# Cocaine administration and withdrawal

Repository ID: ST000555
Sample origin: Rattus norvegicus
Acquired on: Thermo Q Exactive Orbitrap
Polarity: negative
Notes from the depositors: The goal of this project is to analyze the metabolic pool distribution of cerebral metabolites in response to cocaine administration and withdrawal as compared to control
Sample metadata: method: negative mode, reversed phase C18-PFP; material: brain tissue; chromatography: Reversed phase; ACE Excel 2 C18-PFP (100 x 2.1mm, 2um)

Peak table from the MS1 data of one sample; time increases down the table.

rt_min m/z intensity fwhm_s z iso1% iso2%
0.80 756.8 3.0e4 3 1 38 11
0.80 425.0 3.0e4 3 - - -
0.80 485.0 2.2e4 2 - - -
0.80 756.2 1.4e4 2 - - -
0.80 216.1 8.9e3 2 - - -
0.81 383.2 3.2e4 2 1 26 9
0.81 256.2 2.5e4 2 - - -
0.81 601.2 2.3e4 5 1 18 13
0.81 335.1 2.2e4 3 1 20 -
0.81 839.2 1.9e4 2 1 32 -
0.81 562.9 9.3e3 2 - - -
0.81 86.1 6.4e3 2 - - -
0.81 760.1 5.6e3 2 1 55 -
0.81 892.9 1.9e4 2 1 34 -
0.81 181.0 1.1e4 2 - - -
0.81 845.0 8.8e3 2 - - -
0.81 201.1 8.4e3 2 - - -
0.81 194.1 7.0e3 5 - - -
0.81 85.0 6.4e3 3 - - -
0.81 564.1 6.3e3 3 - - -
0.82 297.2 1.0e4 3 1 13 -
0.82 321.1 5.7e3 2 1 22 -
0.82 445.2 5.6e3 4 - - -
0.83 770.1 1.1e4 3 1 51 -
0.83 292.2 1.1e4 2 1 27 23
0.83 700.3 5.6e3 2 1 56 -
0.84 197.1 2.6e4 2 1 11 -
0.84 196.1 1.4e4 2 - - -
0.84 325.1 1.3e4 3 1 26 28
0.84 288.2 1.3e4 2 - - -
0.84 647.0 1.1e4 2 - - -
0.84 364.1 5.8e3 1 - - -
0.84 532.9 5.6e3 2 - - -
0.84 215.1 1.2e4 2 - - -
0.84 236.1 1.1e4 2 - - -
0.84 354.1 1.1e4 2 - - -
0.84 206.1 5.5e3 2 - - -
0.85 359.1 2.6e4 2 1 17 -
0.85 932.2 1.1e4 2 1 39 14
0.85 970.2 6.2e3 2 - - -
